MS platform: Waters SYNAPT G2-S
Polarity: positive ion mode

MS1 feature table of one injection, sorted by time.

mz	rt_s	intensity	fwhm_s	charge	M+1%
421.818	1133	4.3e2	36	-	-
341.841	1133	4.1e2	44	-	-
344.873	1133	3.9e2	40	-	-
232.918	1133	3.7e2	61	-	-
267.877	1137	6.4e2	56	-	-
440.827	1137	6.0e2	56	-	-
270.874	1137	5.4e2	61	-	-
112.967	1137	5.3e2	71	-	-
264.904	1137	4.9e2	43	-	-
229.893	1137	4.6e2	25	-	-
210.113	1137	4.2e2	44	-	-
369.826	1137	3.9e2	20	-	-
170.926	1137	3.4e2	44	-	-
378.866	1137	2.8e2	33	-	-
400.834	1140	6.7e2	68	-	-
240.916	1140	6.7e2	20	-	-
196.894	1140	5.7e2	64	-	-
393.825	1140	4.9e2	124	-	-
399.799	1140	4.7e2	31	-	-
356.910	1140	4.5e2	33	-	-
268.917	1140	3.7e2	33	-	-
488.800	1140	3.3e2	36	-	-
105.954	1140	2.9e2	40	-	-
133.049	1145	7.4e2	117	-	-
438.797	1145	5.7e2	64	-	-
374.861	1145	5.6e2	40	-	-
374.832	1145	4.5e2	44	-	-
296.847	1145	4.1e2	33	-	-
490.843	1145	3.3e2	28	-	-
290.863	1148	1.0e3	64	-	-
304.882	1148	7.4e2	21	-	-
324.870	1148	6.1e2	53	-	-
396.841	1148	6.0e2	64	-	-
307.874	1148	5.4e2	43	-	-
312.886	1148	5.0e2	64	-	-
352.869	1148	4.7e2	44	-	-
434.853	1148	4.3e2	44	-	-
384.835	1148	3.9e2	33	-	-
219.084	1148	3.9e2	23	-	-
236.939	1148	3.4e2	40	-	-
350.860	1148	3.2e2	64	-	-
244.922	1153	6.7e2	23	-	-
268.877	1153	6.5e2	64	-	-
332.849	1153	6.3e2	36	-	-
172.986	1153	5.7e2	44	-	-
385.845	1153	5.6e2	41	-	-
210.905	1153	4.3e2	25	-	-
258.928	1153	3.1e2	36	-	-
242.880	1157	1.1e3	81	-	-
256.857	1157	5.9e2	56	-	-
309.856	1157	5.4e2	79	-	-
407.820	1157	5.2e2	61	-	-
202.873	1157	5.1e2	53	-	-
206.900	1157	4.9e2	112	-	-
234.885	1157	4.6e2	28	-	-
179.928	1157	4.4e2	71	-	-
132.959	1157	3.5e2	56	-	-
126.972	1157	3.4e2	48	-	-
248.933	1157	3.2e2	28	-	-
250.916	1161	8.7e2	79	-	-
438.790	1161	7.1e2	41	-	-
314.874	1161	6.6e2	23	-	-
337.865	1161	6.0e2	28	-	-
332.840	1161	5.5e2	76	-	-
302.819	1161	5.1e2	117	-	-
276.921	1161	5.1e2	64	-	-
390.824	1161	5.1e2	48	-	-
506.812	1161	4.9e2	48	-	-
260.878	1161	4.9e2	33	-	-
362.823	1161	4.9e2	68	-	-
394.851	1161	4.8e2	28	-	-
269.875	1161	4.7e2	28	-	-
410.788	1161	4.7e2	72	-	-
232.889	1161	4.7e2	71	-	-
404.806	1161	4.5e2	60	-	-
339.833	1161	4.1e2	25	-	-
347.814	1161	3.9e2	20	-	-
334.886	1161	3.8e2	81	-	-
251.936	1161	3.1e2	36	-	-
330.849	1165	1.5e3	97	-	-
198.957	1165	8.3e2	84	-	-
284.895	1165	7.9e2	72	-	-
294.886	1165	5.8e2	33	-	-
296.895	1165	5.0e2	53	-	-
272.882	1165	4.5e2	40	-	-
400.842	1165	4.5e2	64	-	-
330.887	1165	4.3e2	33	-	-
144.983	1165	3.6e2	99	-	-
328.855	1168	6.2e2	76	-	-
379.825	1168	4.8e2	79	-	-
364.814	1168	4.4e2	33	-	-
216.924	1168	2.4e2	28	-	-
264.855	1173	1.0e3	148	-	-
386.850	1173	5.8e2	68	-	-
369.829	1173	4.4e2	61	-	-
290.907	1173	3.9e2	40	-	-
183.974	1173	3.3e2	51	-	-
280.873	1176	1.2e3	120	-	-
280.910	1176	8.8e2	116	-	-
257.886	1176	7.8e2	155	-	-
307.867	1176	6.7e2	41	-	-
320.896	1176	4.9e2	68	-	-
334.829	1176	4.1e2	64	-	-
212.889	1176	3.9e2	36	-	-
105.963	1176	3.8e2	44	-	-
319.865	1176	3.6e2	31	-	-
250.875	1176	3.4e2	28	-	-
284.909	1176	3.1e2	36	-	-
392.856	1176	3.1e2	21	-	-
279.866	1181	8.2e2	101	-	-
302.895	1181	7.9e2	28	-	-
402.812	1181	7.0e2	137	-	-
218.938	1181	6.1e2	40	-	-
306.894	1181	6.1e2	105	-	-
102.997	1181	4.7e2	40	-	-
157.975	1181	4.7e2	41	-	-
460.809	1181	4.4e2	51	-	-
216.941	1181	3.6e2	48	-	-
217.859	1185	1.0e3	97	-	-
266.884	1185	6.4e2	140	-	-
337.861	1185	6.3e2	88	-	-
425.798	1185	6.0e2	224	-	-
470.799	1185	5.8e2	144	-	-
239.875	1185	4.6e2	79	-	-
283.891	1185	4.5e2	23	-	-
251.018	1185	4.4e2	101	-	-
302.915	1185	4.1e2	33	-	-
294.901	1185	3.4e2	44	-	-
356.910	1185	3.4e2	68	-	-
396.850	1185	3.3e2	28	-	-
186.900	1189	9.8e2	181	-	-
234.901	1189	7.6e2	36	-	-
142.960	1189	6.4e2	104	-	-
172.978	1189	5.0e2	56	-	-
274.934	1189	4.2e2	48	-	-
264.871	1189	3.5e2	44	-	-
218.928	1189	3.5e2	40	-	-
226.900	1193	9.5e2	61	-	-
314.880	1193	6.3e2	64	-	-
152.948	1193	4.5e2	104	-	-
369.835	1193	4.1e2	33	-	-
302.891	1196	1.3e3	244	-	-
114.966	1196	1.1e3	157	-	-
241.884	1196	8.5e2	148	-	-
322.886	1196	7.8e2	68	-	-
398.832	1196	7.7e2	28	-	-
218.902	1196	6.8e2	61	-	-
347.819	1196	6.3e2	49	-	-
302.819	1196	5.6e2	31	-	-
307.859	1196	5.5e2	41	-	-
229.893	1196	5.3e2	56	-	-
424.894	1196	5.0e2	51	-	-
238.906	1196	4.6e2	28	-	-
356.869	1196	4.5e2	81	-	-
110.009	1196	4.4e2	203	-	-
386.843	1196	4.4e2	31	-	-
160.964	1196	4.2e2	92	-	-
173.931	1196	4.0e2	96	-	-
272.897	1196	2.9e2	23	-	-
202.933	1201	1.0e3	92	-	-
210.908	1201	7.7e2	112	-	-
385.805	1201	7.7e2	204	-	-
224.127	1201	5.2e2	112	-	-
266.897	1201	4.9e2	60	-	-
380.876	1201	4.3e2	53	-	-
274.891	1201	4.3e2	28	-	-
326.869	1201	4.0e2	36	-	-
204.891	1201	3.9e2	33	-	-
137.965	1201	3.7e2	79	-	-
476.780	1201	3.5e2	64	-	-
181.933	1201	3.4e2	56	-	-
268.881	1204	8.5e2	79	-	-
354.871	1204	7.8e2	88	-	-
336.862	1204	6.9e2	69	-	-
278.834	1204	6.6e2	157	-	-
468.824	1204	4.7e2	28	-	-
338.849	1204	4.4e2	25	-	-
418.877	1204	4.4e2	56	-	-
217.894	1204	4.0e2	92	-	-
258.895	1209	1.1e3	23	-	-
300.918	1209	6.1e2	84	-	-
422.825	1209	5.7e2	23	-	-
269.875	1209	5.4e2	72	-	-
250.932	1209	5.3e2	36	-	-
168.920	1209	5.1e2	64	-	-
324.872	1209	5.0e2	76	-	-
385.846	1209	4.7e2	25	-	-
193.905	1209	4.3e2	21	-	-
157.975	1209	4.0e2	56	-	-
170.991	1209	3.8e2	44	-	-
429.239	1209	3.8e2	92	-	-
387.809	1209	3.7e2	33	-	-
256.896	1209	3.7e2	36	-	-
420.823	1209	3.2e2	35	-	-
408.786	1209	2.7e2	25	-	-
332.856	1213	7.0e2	28	-	-
250.914	1213	6.7e2	68	-	-
438.793	1213	6.6e2	92	-	-
245.865	1213	5.4e2	152	-	-
264.901	1213	5.2e2	68	-	-
